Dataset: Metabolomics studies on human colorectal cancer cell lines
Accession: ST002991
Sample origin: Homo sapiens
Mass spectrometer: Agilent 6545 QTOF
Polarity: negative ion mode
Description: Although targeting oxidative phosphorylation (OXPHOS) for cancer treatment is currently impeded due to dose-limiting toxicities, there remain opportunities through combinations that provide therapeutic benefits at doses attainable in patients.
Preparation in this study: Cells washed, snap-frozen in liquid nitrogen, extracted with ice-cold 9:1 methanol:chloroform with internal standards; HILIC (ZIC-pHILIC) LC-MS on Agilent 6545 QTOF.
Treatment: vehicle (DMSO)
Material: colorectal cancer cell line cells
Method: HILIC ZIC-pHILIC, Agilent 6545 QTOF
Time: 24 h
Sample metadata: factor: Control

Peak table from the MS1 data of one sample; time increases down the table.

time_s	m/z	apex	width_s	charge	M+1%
331	172.958	2.2e3	49	-	-
333	233.039	1.8e3	33	-	-
334	188.939	1.9e3	34	-	-
335	189.031	2.8e3	68	-	-
336	253.018	3.0e3	33	-	-
336	847.621	1.9e3	4	-	-
336	190.031	4.0e3	154	-	-
336	293.196	2.4e3	16	-	-
338	76.981	2.6e3	107	-	-
338	250.977	2.8e3	20	-	-
338	283.284	2.4e3	18	-	-
338	342.047	2.0e3	18	-	-
339	560.899	4.9e3	7	-	-
340	352.098	3.6e3	25	-	-
340	137.987	1.9e3	15	-	-
340	391.094	2.2e3	57	-	-
342	146.040	3.1e3	100	-	-
343	326.031	2.5e3	36	-	-
343	494.993	2.5e3	9	-	-
344	821.606	2.3e3	6	-	-
344	198.972	2.1e3	28	-	-
344	119.907	2.1e3	11	-	-
345	471.966	2.7e3	10	-	-
346	164.035	2.4e3	64	-	-
346	329.114	1.9e3	62	-	-
346	103.999	2.7e3	95	-	-
347	233.039	2.0e3	10	-	-
347	357.931	2.0e3	42	-	-
348	311.188	3.6e3	60	-	-
348	122.968	2.3e3	78	-	-
349	603.986	2.8e3	28	-	-
351	170.997	1.8e3	7	-	-
352	120.053	4.4e3	8	-	-
352	562.899	2.1e3	4	-	-
353	235.007	3.1e3	69	-	-
354	471.966	3.2e3	8	-	-
354	342.026	4.6e3	73	-	-
355	252.034	7.3e3	66	-	-
355	560.900	4.9e3	5	-	-
355	594.988	2.0e3	6	-	-
356	342.047	2.2e3	16	-	-
356	352.097	4.6e3	16	-	-
357	416.112	3.1e3	42	-	-
357	250.980	2.4e3	7	-	-
358	436.110	2.5e3	39	-	-
358	347.103	1.9e3	18	-	-
359	250.975	2.5e3	8	-	-
359	312.172	2.2e3	28	-	-
359	339.222	2.2e3	9	-	-
360	251.030	1.8e3	18	-	-
361	594.989	2.0e3	5	-	-
361	344.062	2.0e3	15	-	-
361	344.041	3.2e3	70	-	-
363	644.989	1.8e3	7	-	-
363	434.121	2.0e3	13	-	-
365	436.087	4.8e3	87	-	-
365	418.098	3.3e3	7	-	-
365	394.997	3.3e3	18	-	-
365	163.988	2.1e3	95	-	-
367	471.965	3.2e3	5	-	-
367	494.993	2.7e3	8	-	-
367	339.220	2.7e3	5	-	-
367	250.980	2.9e3	6	-	-
368	155.071	1.8e3	12	-	-
369	544.992	2.6e3	30	-	-
369	256.235	2.0e3	4	-	-
369	793.571	1.8e3	7	-	-
371	560.900	4.5e3	16	-	-
371	562.898	2.6e3	14	-	-
371	281.248	2.0e3	35	-	-
371	416.111	3.1e3	18	-	-
372	764.552	2.3e3	28	-	-
373	297.172	2.1e3	37	-	-
373	98.955	1.9e3	12	-	-
373	281.003	3.0e3	64	-	-
374	344.999	2.7e3	34	-	-
375	138.020	2.3e3	27	-	-
375	233.039	2.2e3	11	-	-
376	594.990	2.1e3	4	-	-
377	861.546	1.9e3	34	-	-
377	108.998	2.5e3	44	-	-
377	255.086	2.0e3	6	-	-
378	418.099	3.3e3	8	-	-
378	498.978	2.5e3	20	-	-
379	329.113	2.0e3	8	-	-
380	250.976	2.6e3	19	-	-
381	352.098	6.4e3	14	-	-
382	794.554	3.0e3	55	-	-
382	745.556	1.9e3	76	-	-
383	131.008	2.3e3	31	-	-
384	835.531	2.1e3	93	-	-
385	726.542	2.2e3	78	-	-
385	326.031	2.1e3	48	-	-
386	293.196	2.9e3	40	-	-
386	444.995	3.4e3	4	-	-
386	339.221	3.3e3	14	-	-
388	434.123	2.3e3	5	-	-
389	98.956	2.0e3	11	-	-
390	250.980	2.4e3	9	-	-
392	471.965	4.5e3	9	-	-
